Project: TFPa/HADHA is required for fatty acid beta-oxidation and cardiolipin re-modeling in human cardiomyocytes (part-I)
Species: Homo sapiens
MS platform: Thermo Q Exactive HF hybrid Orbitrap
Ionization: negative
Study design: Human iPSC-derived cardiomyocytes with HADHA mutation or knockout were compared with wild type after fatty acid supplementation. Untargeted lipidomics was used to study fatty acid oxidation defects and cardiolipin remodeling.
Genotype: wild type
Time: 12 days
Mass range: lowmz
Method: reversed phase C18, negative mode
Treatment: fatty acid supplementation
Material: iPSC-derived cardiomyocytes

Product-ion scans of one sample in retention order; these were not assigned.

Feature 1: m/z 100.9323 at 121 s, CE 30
{"data": [[100.9323, 10000], [99.9246, 7261]]}

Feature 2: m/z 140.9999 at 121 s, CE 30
{"data": [[121.0382, 10000]]}

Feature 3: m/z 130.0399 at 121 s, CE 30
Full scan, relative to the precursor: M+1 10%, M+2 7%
{"data": [[130.0397, 10000], [89.0135, 1862], [83.1550, 996], [120.7369, 966], [91.1551, 948], [74.6986, 903]]}

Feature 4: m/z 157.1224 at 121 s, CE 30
{"data": [[157.1224, 10000], [113.9250, 7139], [98.9379, 2347], [130.0397, 1075], [116.0241, 431], [91.0287, 410], [89.0133, 356], [102.8951, 229], [114.9329, 206], [93.0525, 200], [85.0700, 164]]}

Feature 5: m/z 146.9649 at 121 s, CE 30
{"data": [[82.2796, 10000], [86.4315, 9856], [129.4206, 9808], [135.9378, 9640], [110.5438, 9502], [130.0537, 9411], [101.4814, 9381], [76.8674, 8667]]}

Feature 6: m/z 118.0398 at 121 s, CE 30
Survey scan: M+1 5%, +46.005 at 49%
{"data": [[118.0400, 10000], [91.0290, 4888], [100.9248, 4206], [87.1037, 1034], [83.9357, 989], [87.0692, 893]]}

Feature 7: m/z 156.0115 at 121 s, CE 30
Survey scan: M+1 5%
{"data": [[156.0115, 10000], [92.0493, 3818], [129.0447, 534], [83.0128, 129]]}

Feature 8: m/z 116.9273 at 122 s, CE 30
{"data": [[116.9271, 10000], [99.9245, 2358], [90.0081, 267], [100.9251, 73]]}

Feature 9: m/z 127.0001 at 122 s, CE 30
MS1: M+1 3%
{"data": [[90.7911, 10000], [110.1789, 9487], [123.8573, 9417]]}

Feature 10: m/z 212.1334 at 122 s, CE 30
{"data": [[148.1121, 10000], [146.0965, 4698], [92.0493, 3191], [141.0003, 3099], [136.0427, 2441], [156.0115, 2168], [212.1354, 762], [134.0267, 546]]}

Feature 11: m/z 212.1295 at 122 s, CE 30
{"data": [[148.1121, 10000], [146.0964, 4204], [92.0493, 2826], [141.0004, 2640], [156.0116, 2207], [136.0425, 1972], [134.0272, 595]]}

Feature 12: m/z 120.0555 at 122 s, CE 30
{"data": [[120.0555, 10000], [92.3756, 505], [94.1664, 502]]}

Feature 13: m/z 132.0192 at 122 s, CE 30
{"data": [[91.0289, 10000], [77.0131, 9498], [132.0191, 6596]]}

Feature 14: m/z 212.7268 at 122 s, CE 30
{"data": [[149.1156, 10000], [147.0999, 4435], [142.0037, 1937], [93.0526, 1369], [157.0148, 1319], [136.0429, 1300], [141.0004, 1094], [92.0494, 1044], [137.0458, 893], [148.1121, 851], [156.0115, 662]]}

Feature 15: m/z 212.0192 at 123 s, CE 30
{"data": [[148.1122, 10000], [146.0965, 3982], [141.0003, 2977], [92.0493, 2517], [156.0116, 1994], [136.0426, 1947], [134.0270, 566]]}

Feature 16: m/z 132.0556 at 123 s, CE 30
{"data": [[132.0559, 10000], [77.0133, 7935], [91.0287, 3665], [91.9398, 1758], [105.0446, 1615]]}

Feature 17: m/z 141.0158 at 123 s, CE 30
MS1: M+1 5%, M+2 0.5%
{"data": [[141.0194, 10000], [114.0086, 2974], [77.2042, 2739], [88.6919, 2710], [75.7298, 2700], [92.1702, 2651]]}

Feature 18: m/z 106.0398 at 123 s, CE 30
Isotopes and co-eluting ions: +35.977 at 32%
{"data": [[106.0399, 10000], [90.0087, 275], [72.5812, 254]]}

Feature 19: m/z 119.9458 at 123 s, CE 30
{"data": [[79.0290, 10000], [101.4146, 7408]]}

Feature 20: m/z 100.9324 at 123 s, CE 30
{"data": [[100.9323, 10000], [85.6525, 166]]}

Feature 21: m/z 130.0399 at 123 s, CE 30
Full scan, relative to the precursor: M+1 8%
{"data": [[130.0399, 10000], [89.0134, 6357], [113.2416, 969]]}

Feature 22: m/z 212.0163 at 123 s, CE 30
{"data": [[148.1121, 10000], [146.0964, 4662], [92.0493, 3000], [141.0003, 2938], [156.0116, 2324], [136.0428, 2115], [212.0124, 652]]}

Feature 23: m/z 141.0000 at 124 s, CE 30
{"data": [[114.0087, 10000], [87.0912, 8668], [106.0504, 8023], [86.9120, 6982]]}

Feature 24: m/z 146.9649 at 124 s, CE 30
{"data": [[107.7642, 10000]]}

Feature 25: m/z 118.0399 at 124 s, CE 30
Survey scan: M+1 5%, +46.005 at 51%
{"data": [[118.0401, 10000], [91.0289, 4415], [100.9245, 3050], [92.9572, 722]]}

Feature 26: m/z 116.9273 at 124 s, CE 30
{"data": [[116.9271, 10000], [99.9245, 2534], [90.0084, 291], [72.9260, 86]]}

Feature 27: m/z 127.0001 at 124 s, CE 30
{"data": [[99.1322, 10000]]}

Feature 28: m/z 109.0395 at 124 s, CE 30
{"data": [[109.0394, 10000], [82.0283, 2404], [81.0444, 1396]]}

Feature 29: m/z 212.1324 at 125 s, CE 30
{"data": [[148.1122, 10000], [146.0965, 4381], [141.0004, 3025], [92.0492, 2793], [136.0427, 2153], [156.0114, 1850], [212.1340, 672]]}

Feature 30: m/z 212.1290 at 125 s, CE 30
{"data": [[148.1122, 10000], [146.0964, 4861], [141.0002, 3122], [92.0494, 2940], [156.0115, 2381], [136.0428, 2371]]}

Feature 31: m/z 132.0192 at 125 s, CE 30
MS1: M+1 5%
{"data": [[77.0133, 10000], [91.0290, 4136], [117.0813, 1998]]}

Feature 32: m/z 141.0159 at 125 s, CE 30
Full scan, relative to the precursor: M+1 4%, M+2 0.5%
{"data": [[141.0190, 10000], [127.4431, 4614], [118.4602, 4077], [121.8986, 3943]]}

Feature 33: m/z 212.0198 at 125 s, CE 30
{"data": [[148.1121, 10000], [146.0964, 4510], [141.0004, 2915], [92.0494, 2909], [136.0426, 2208], [156.0113, 2138]]}

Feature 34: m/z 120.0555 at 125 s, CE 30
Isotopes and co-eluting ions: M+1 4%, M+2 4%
{"data": [[120.0556, 10000], [76.8684, 541], [103.5656, 530], [94.1764, 466], [92.1492, 424]]}

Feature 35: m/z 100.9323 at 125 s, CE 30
{"data": [[100.9323, 10000], [75.1029, 150], [89.0923, 137]]}

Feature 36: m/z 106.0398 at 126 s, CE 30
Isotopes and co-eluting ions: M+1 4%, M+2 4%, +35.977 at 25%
{"data": [[106.0399, 10000], [99.6932, 217]]}

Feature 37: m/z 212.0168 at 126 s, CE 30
{"data": [[148.1122, 10000], [146.0964, 4076], [92.0493, 3043], [141.0004, 2952], [136.0428, 2303], [156.0115, 2224], [212.0135, 816]]}

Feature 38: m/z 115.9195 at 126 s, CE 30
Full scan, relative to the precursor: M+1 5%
{"data": [[89.0134, 10000], [115.9198, 8225], [83.0642, 1291]]}

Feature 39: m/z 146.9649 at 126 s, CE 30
{"data": [[100.6848, 10000], [100.7219, 9167]]}

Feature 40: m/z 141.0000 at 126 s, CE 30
{"data": [[114.0086, 10000], [81.9895, 6407]]}
